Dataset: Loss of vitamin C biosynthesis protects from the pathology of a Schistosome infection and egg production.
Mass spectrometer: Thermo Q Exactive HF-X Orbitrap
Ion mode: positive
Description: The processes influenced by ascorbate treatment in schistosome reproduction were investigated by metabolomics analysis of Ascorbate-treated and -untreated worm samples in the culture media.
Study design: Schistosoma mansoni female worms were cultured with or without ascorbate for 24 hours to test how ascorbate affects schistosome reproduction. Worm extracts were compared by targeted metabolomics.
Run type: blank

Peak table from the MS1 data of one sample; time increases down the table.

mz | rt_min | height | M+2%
568.338 | 2.75 | 1.2e6 | -
184.073 | 2.75 | 1.1e6 | -
550.385 | 2.75 | 1.0e6 | -
169.133 | 2.75 | 1.0e6 | -
480.343 | 2.75 | 8.7e5 | -
548.370 | 2.75 | 8.4e5 | -
360.200 | 2.75 | 8.0e5 | -
262.201 | 2.75 | 7.7e5 | -
508.580 | 2.75 | 6.9e5 | -
572.369 | 2.75 | 6.8e5 | -
343.294 | 2.75 | 5.8e5 | -
190.143 | 2.75 | 5.7e5 | -
218.174 | 2.75 | 5.7e5 | -
536.575 | 2.75 | 5.6e5 | -
506.359 | 2.75 | 5.3e5 | -
510.559 | 2.75 | 5.1e5 | -
735.456 | 2.75 | 5.0e5 | -
218.138 | 2.75 | 4.8e5 | -
510.391 | 2.75 | 4.7e5 | -
274.164 | 2.75 | 4.7e5 | -
346.330 | 2.75 | 4.6e5 | -
206.138 | 2.75 | 4.5e5 | -
302.159 | 2.75 | 4.4e5 | -
118.065 | 2.75 | 4.2e5 | -
240.231 | 2.75 | 4.2e5 | -
225.386 | 2.75 | 4.1e5 | -
536.370 | 2.75 | 3.8e5 | -
268.262 | 2.75 | 3.8e5 | -
310.200 | 2.75 | 3.4e5 | -
382.440 | 2.75 | 3.4e5 | -
245.095 | 2.75 | 3.4e5 | -
328.211 | 2.75 | 3.2e5 | -
478.328 | 2.75 | 3.2e5 | -
482.528 | 2.75 | 3.2e5 | -
538.385 | 2.75 | 3.2e5 | -
284.221 | 2.75 | 3.1e5 | -
286.164 | 2.75 | 2.9e5 | -
564.606 | 2.75 | 2.9e5 | -
142.122 | 2.75 | 2.7e5 | -
242.149 | 2.75 | 2.7e5 | -
231.142 | 2.75 | 2.7e5 | -
194.153 | 2.75 | 2.6e5 | -
98.071 | 2.75 | 2.6e5 | -
622.405 | 2.75 | 2.5e5 | -
74.060 | 2.75 | 2.4e5 | -
148.096 | 2.75 | 2.3e5 | -
552.400 | 2.75 | 2.2e5 | -
675.540 | 2.75 | 2.2e5 | -
566.622 | 2.75 | 2.2e5 | -
760.582 | 2.75 | 2.1e5 | -
550.627 | 2.75 | 1.9e5 | -
370.367 | 2.75 | 1.9e5 | -
300.469 | 2.75 | 1.9e5 | -
111.044 | 2.75 | 1.8e5 | -
83.049 | 2.75 | 1.7e5 | -
729.587 | 2.75 | 1.6e5 | -
165.075 | 2.75 | 1.6e5 | -
137.096 | 2.75 | 1.5e5 | -
129.054 | 2.75 | 1.5e5 | -
127.086 | 2.75 | 1.4e5 | -
520.580 | 2.75 | 1.4e5 | -
165.090 | 2.75 | 1.4e5 | -
77.873 | 2.75 | 1.4e5 | -
153.064 | 2.75 | 1.4e5 | -
77.817 | 2.75 | 1.3e5 | -
398.398 | 2.75 | 1.3e5 | -
143.117 | 2.75 | 1.2e5 | -
139.122 | 2.75 | 1.0e5 | -
77.805 | 2.75 | 1.0e5 | -
213.112 | 2.75 | 9.0e4 | -
482.358 | 2.77 | 1.5e6 | -
508.374 | 2.77 | 1.3e6 | -
518.320 | 2.77 | 9.7e5 | -
534.294 | 2.77 | 9.2e5 | -
562.325 | 2.77 | 8.7e5 | -
482.322 | 2.77 | 8.5e5 | -
468.307 | 2.77 | 7.9e5 | -
508.338 | 2.77 | 7.8e5 | -
198.185 | 2.77 | 7.5e5 | -
560.309 | 2.77 | 7.3e5 | -
176.128 | 2.77 | 7.3e5 | -
560.334 | 2.77 | 6.9e5 | -
536.333 | 2.77 | 6.6e5 | -
153.090 | 2.77 | 5.4e5 | -
266.172 | 2.77 | 4.9e5 | -
328.138 | 2.77 | 4.6e5 | -
707.426 | 2.77 | 4.5e5 | -
228.134 | 2.77 | 3.9e5 | -
542.321 | 2.77 | 3.8e5 | -
208.169 | 2.77 | 3.6e5 | -
373.061 | 2.77 | 3.4e5 | -
180.174 | 2.77 | 3.3e5 | -
323.088 | 2.77 | 3.0e5 | -
301.128 | 2.77 | 2.8e5 | -
124.112 | 2.77 | 2.6e5 | -
112.075 | 2.77 | 2.5e5 | -
357.087 | 2.77 | 2.3e5 | -
181.097 | 2.77 | 2.3e5 | -
307.115 | 2.77 | 2.1e5 | -
207.123 | 2.77 | 1.9e5 | -
209.153 | 2.77 | 1.7e5 | -
384.383 | 2.77 | 1.6e5 | -
87.044 | 2.77 | 1.6e5 | -
212.164 | 2.77 | 1.5e5 | -
584.355 | 2.77 | 9.7e4 | -
159.112 | 2.77 | 9.4e4 | -
245.099 | 2.79 | 4.6e5 | -
84.081 | 2.79 | 3.0e5 | -
94.065 | 2.79 | 3.0e5 | -
200.128 | 2.79 | 2.5e5 | -
81.045 | 2.79 | 2.0e5 | -
189.113 | 2.79 | 1.7e5 | -
170.117 | 2.79 | 1.6e5 | -
97.076 | 2.79 | 1.5e5 | -
666.432 | 2.79 | 1.3e5 | -
87.055 | 2.79 | 1.1e5 | -
104.070 | 2.81 | 1.2e6 | -
132.101 | 2.81 | 5.0e5 | -
167.092 | 2.81 | 3.7e5 | -
205.118 | 2.81 | 1.2e5 | -
138.066 | 2.81 | 1.1e5 | -
171.112 | 2.82 | 1.3e6 | -
212.099 | 2.82 | 3.2e5 | -
113.071 | 2.82 | 2.4e5 | -
353.115 | 2.82 | 2.2e5 | -
158.117 | 2.82 | 2.1e5 | -
245.136 | 2.82 | 2.0e5 | -
189.123 | 2.82 | 1.5e5 | -
213.093 | 2.82 | 1.0e5 | -
126.066 | 2.82 | 9.6e4 | -
300.471 | 2.82 | 8.0e4 | -
251.149 | 2.84 | 1.1e6 | -
423.181 | 2.84 | 4.6e5 | -
72.081 | 2.84 | 2.4e5 | -
81.988 | 2.84 | 2.1e5 | -
212.152 | 2.84 | 2.0e5 | -
101.071 | 2.84 | 1.7e5 | -
88.112 | 2.84 | 1.6e5 | -
248.166 | 2.84 | 1.3e5 | -
409.161 | 2.84 | 1.2e5 | -
599.388 | 2.84 | 7.1e4 | -
96.080 | 2.84 | 6.6e4 | -
99.055 | 2.86 | 7.7e5 | -
143.081 | 2.86 | 1.0e5 | -
233.149 | 2.86 | 9.5e4 | -
107.966 | 2.86 | 6.9e4 | -
236.115 | 2.88 | 1.7e5 | -
198.079 | 2.88 | 1.2e5 | -
162.075 | 2.88 | 1.1e5 | -
193.133 | 2.88 | 8.1e4 | -
355.069 | 2.88 | 6.2e4 | -
151.096 | 2.88 | 5.8e4 | -
143.117 | 2.88 | 5.7e4 | -
252.047 | 2.90 | 1.2e5 | -
127.050 | 2.90 | 9.2e4 | -
96.922 | 2.92 | 2.6e5 | -
257.100 | 2.92 | 1.6e5 | -
226.118 | 2.92 | 9.9e4 | -
372.099 | 2.92 | 8.1e4 | -
112.087 | 2.94 | 7.3e5 | -
464.142 | 2.94 | 8.8e4 | -
200.996 | 2.94 | 8.3e4 | -
111.044 | 2.94 | 5.9e4 | -
132.065 | 2.94 | 5.7e4 | -
112.895 | 2.96 | 2.2e5 | -
150.112 | 2.96 | 2.1e5 | -
209.092 | 2.96 | 1.0e5 | -
99.091 | 2.96 | 9.8e4 | -
532.437 | 2.96 | 9.8e4 | -
262.110 | 2.96 | 5.0e4 | -
168.065 | 2.98 | 2.4e5 | -
212.037 | 2.98 | 1.6e5 | -
283.117 | 2.98 | 9.1e4 | -
179.063 | 2.98 | 8.9e4 | -
215.093 | 2.98 | 7.5e4 | -
444.221 | 2.98 | 5.7e4 | -
144.138 | 2.98 | 5.3e4 | -
111.055 | 3.00 | 2.7e5 | -
212.102 | 3.00 | 2.6e5 | -
193.001 | 3.00 | 1.3e5 | -
170.096 | 3.00 | 1.0e5 | -
70.065 | 3.00 | 1.0e5 | -
553.186 | 3.00 | 1.0e5 | -
102.055 | 3.00 | 8.1e4 | -
204.123 | 3.00 | 7.4e4 | -
139.987 | 3.00 | 7.3e4 | -
139.111 | 3.00 | 7.1e4 | -
369.121 | 3.00 | 6.2e4 | -
540.328 | 3.00 | 5.9e4 | -
186.054 | 3.01 | 1.9e5 | -
252.153 | 3.01 | 1.2e5 | -
119.085 | 3.01 | 6.1e4 | -
90.091 | 3.03 | 8.8e5 | -
212.101 | 3.03 | 4.5e5 | -
214.098 | 3.03 | 1.6e5 | -
190.050 | 3.03 | 1.4e5 | -
445.163 | 3.03 | 1.3e5 | -
225.386 | 3.03 | 1.2e5 | -
82.052 | 3.03 | 1.2e5 | -
106.086 | 3.03 | 1.0e5 | -
209.012 | 3.03 | 1.0e5 | -
731.604 | 3.03 | 1.0e5 | -
282.278 | 3.03 | 8.3e4 | -
194.997 | 3.03 | 8.0e4 | -
272.268 | 3.03 | 7.0e4 | -
141.065 | 3.03 | 6.6e4 | -
101.059 | 3.03 | 6.4e4 | -
316.174 | 3.03 | 5.4e4 | -
236.127 | 3.03 | 4.4e4 | -
140.068 | 3.05 | 7.0e5 | -
239.105 | 3.05 | 2.8e5 | -
245.135 | 3.05 | 2.0e5 | -
168.068 | 3.05 | 1.5e5 | -
365.206 | 3.05 | 1.3e5 | -
98.919 | 3.05 | 1.1e5 | -
328.211 | 3.05 | 1.0e5 | -
229.141 | 3.05 | 1.0e5 | -
206.117 | 3.05 | 9.5e4 | -
526.430 | 3.05 | 7.4e4 | -
424.185 | 3.05 | 7.0e4 | -
285.134 | 3.05 | 6.9e4 | -
213.113 | 3.05 | 6.4e4 | -
153.138 | 3.05 | 5.6e4 | -
496.418 | 3.05 | 5.5e4 | -
512.414 | 3.05 | 4.9e4 | -
511.562 | 3.05 | 4.7e4 | -
115.094 | 3.05 | 4.3e4 | -
89.071 | 3.07 | 1.5e5 | -
120.065 | 3.07 | 9.5e4 | -
699.253 | 3.07 | 8.7e4 | -
438.377 | 3.07 | 8.4e4 | -
515.411 | 3.07 | 7.7e4 | -
551.326 | 3.07 | 5.1e4 | -
567.326 | 3.07 | 4.3e4 | -
156.042 | 3.09 | 6.5e5 | -
167.154 | 3.09 | 3.3e5 | -
199.001 | 3.09 | 2.0e5 | -
120.966 | 3.09 | 1.8e5 | -
251.054 | 3.09 | 1.4e5 | -
213.094 | 3.09 | 1.2e5 | -
276.133 | 3.09 | 1.1e5 | -
136.940 | 3.09 | 1.1e5 | -
84.911 | 3.09 | 1.1e5 | -
123.080 | 3.09 | 1.0e5 | -
139.123 | 3.09 | 1.0e5 | -
118.062 | 3.09 | 8.7e4 | -
405.198 | 3.09 | 8.4e4 | -
272.102 | 3.09 | 6.9e4 | -
220.040 | 3.09 | 6.6e4 | -
75.063 | 3.09 | 5.5e4 | -
214.090 | 3.11 | 1.1e6 | -
326.377 | 3.11 | 3.1e5 | -
212.089 | 3.11 | 2.4e5 | -
212.038 | 3.11 | 2.1e5 | -
76.039 | 3.11 | 1.6e5 | -
383.216 | 3.11 | 1.3e5 | -
252.048 | 3.11 | 1.3e5 | -
274.191 | 3.11 | 1.2e5 | -
230.247 | 3.11 | 9.6e4 | -
87.092 | 3.11 | 9.4e4 | -
194.084 | 3.11 | 9.1e4 | -
123.941 | 3.11 | 8.9e4 | -
163.115 | 3.11 | 7.9e4 | -
212.108 | 3.11 | 7.5e4 | -
209.164 | 3.11 | 7.2e4 | -
432.236 | 3.11 | 7.1e4 | -
304.299 | 3.11 | 5.7e4 | -
88.060 | 3.11 | 5.2e4 | -
292.034 | 3.11 | 4.3e4 | -
142.086 | 3.13 | 6.9e4 | -
118.083 | 3.13 | 6.3e4 | -
77.873 | 3.13 | 4.5e4 | -
212.100 | 3.15 | 4.3e5 | -
272.194 | 3.15 | 1.6e5 | -
195.122 | 3.15 | 1.2e5 | -
369.427 | 3.15 | 7.8e4 | -
114.893 | 3.15 | 7.3e4 | -
214.983 | 3.15 | 7.1e4 | -
212.084 | 3.15 | 5.4e4 | -
212.115 | 3.15 | 5.4e4 | -
125.107 | 3.17 | 1.2e5 | -
152.948 | 3.17 | 9.0e4 | -
322.077 | 3.17 | 8.2e4 | -
246.206 | 3.19 | 2.5e5 | -
284.221 | 3.19 | 1.8e5 | -
235.080 | 3.19 | 1.3e5 | -
87.044 | 3.19 | 9.9e4 | -
212.074 | 3.19 | 9.1e4 | -
212.112 | 3.19 | 8.8e4 | -
108.080 | 3.19 | 8.5e4 | -
272.211 | 3.19 | 7.3e4 | -
231.169 | 3.19 | 7.0e4 | -
336.192 | 3.19 | 6.6e4 | -
472.959 | 3.19 | 6.1e4 | -
421.172 | 3.19 | 5.9e4 | -
357.213 | 3.19 | 5.2e4 | -
82.065 | 3.19 | 5.2e4 | -
526.376 | 3.19 | 4.6e4 | -
77.862 | 3.19 | 4.5e4 | -
367.367 | 3.21 | 1.4e5 | -
772.271 | 3.21 | 9.6e4 | -
665.457 | 3.21 | 7.2e4 | -
212.078 | 3.21 | 5.2e4 | -
98.096 | 3.21 | 4.5e4 | -
113.107 | 3.22 | 8.0e4 | -
202.107 | 3.22 | 8.0e4 | -
680.478 | 3.22 | 7.2e4 | -
532.438 | 3.22 | 5.4e4 | -
121.101 | 3.22 | 4.9e4 | -
210.185 | 3.22 | 4.3e4 | -
116.107 | 3.24 | 2.2e5 | -
195.076 | 3.24 | 2.0e5 | -
212.153 | 3.24 | 1.9e5 | -
125.090 | 3.24 | 1.0e5 | -
165.050 | 3.24 | 1.0e5 | -
242.174 | 3.24 | 9.8e4 | -
136.112 | 3.24 | 9.0e4 | -
190.050 | 3.24 | 8.0e4 | -
157.133 | 3.24 | 6.4e4 | -
118.110 | 3.24 | 6.1e4 | -
99.044 | 3.24 | 5.8e4 | -
368.388 | 3.24 | 5.5e4 | -
262.200 | 3.26 | 2.3e5 | -
159.112 | 3.26 | 1.1e5 | -
198.148 | 3.26 | 9.1e4 | -
213.094 | 3.26 | 8.8e4 | -
174.112 | 3.26 | 7.7e4 | -
524.603 | 3.26 | 6.2e4 | -
675.259 | 3.26 | 5.4e4 | -
399.026 | 3.28 | 1.7e5 | -
194.117 | 3.28 | 1.2e5 | -
239.148 | 3.28 | 1.2e5 | -
531.406 | 3.28 | 7.5e4 | -
141.065 | 3.28 | 7.4e4 | -
393.019 | 3.28 | 7.3e4 | -
198.087 | 3.28 | 6.5e4 | -
188.092 | 3.28 | 6.4e4 | -
132.065 | 3.28 | 6.4e4 | -
700.250 | 3.28 | 6.0e4 | -
685.435 | 3.28 | 5.8e4 | -
512.414 | 3.28 | 4.6e4 | -
360.361 | 3.30 | 4.9e5 | -
298.346 | 3.30 | 2.7e5 | -
214.179 | 3.30 | 2.6e5 | -
212.038 | 3.30 | 1.5e5 | -
610.370 | 3.30 | 1.1e5 | -
314.341 | 3.30 | 9.5e4 | -
701.406 | 3.30 | 9.3e4 | -
112.075 | 3.30 | 9.2e4 | -
160.096 | 3.30 | 6.5e4 | -
339.336 | 3.30 | 6.1e4 | -
570.456 | 3.30 | 5.5e4 | -
368.424 | 3.32 | 2.6e5 | -
415.000 | 3.32 | 2.3e5 | -
118.065 | 3.32 | 1.7e5 | -
354.079 | 3.32 | 1.6e5 | -
332.206 | 3.32 | 1.4e5 | -
186.221 | 3.32 | 1.2e5 | -
228.232 | 3.32 | 1.1e5 | -
126.074 | 3.32 | 1.0e5 | -
430.974 | 3.32 | 9.9e4 | -
638.402 | 3.32 | 8.2e4 | -
340.393 | 3.32 | 8.1e4 | -
537.393 | 3.32 | 8.0e4 | -
398.398 | 3.32 | 6.1e4 | -
268.263 | 3.32 | 5.3e4 | -
516.300 | 3.32 | 4.7e4 | -
98.984 | 3.32 | 4.1e4 | -
221.169 | 3.34 | 1.4e6 | -
441.331 | 3.34 | 2.5e5 | -
245.135 | 3.34 | 1.2e5 | -
153.063 | 3.34 | 8.3e4 | -
244.333 | 3.34 | 7.5e4 | -
183.061 | 3.34 | 7.5e4 | -
139.111 | 3.34 | 5.7e4 | -
460.149 | 3.34 | 4.7e4 | -
179.125 | 3.36 | 3.2e5 | -
212.039 | 3.36 | 1.4e5 | -
252.048 | 3.36 | 1.3e5 | -
102.034 | 3.36 | 1.0e5 | -
72.044 | 3.36 | 9.0e4 | -
139.987 | 3.36 | 8.6e4 | -
142.122 | 3.36 | 6.2e4 | -
102.128 | 3.36 | 6.1e4 | -
286.273 | 3.36 | 5.6e4 | -
106.065 | 3.36 | 5.3e4 | -
116.053 | 3.38 | 7.6e4 | -
243.183 | 3.38 | 4.5e4 | -
262.110 | 3.38 | 4.3e4 | -
262.179 | 3.40 | 2.6e5 | -
258.169 | 3.40 | 2.5e5 | -
181.028 | 3.40 | 2.3e5 | -
146.081 | 3.40 | 1.2e5 | -
236.072 | 3.40 | 1.1e5 | -
200.128 | 3.40 | 8.7e4 | -
255.158 | 3.40 | 7.7e4 | -
115.039 | 3.40 | 6.4e4 | -
97.065 | 3.40 | 6.4e4 | -
157.097 | 3.40 | 6.2e4 | -
212.084 | 3.40 | 5.5e4 | -
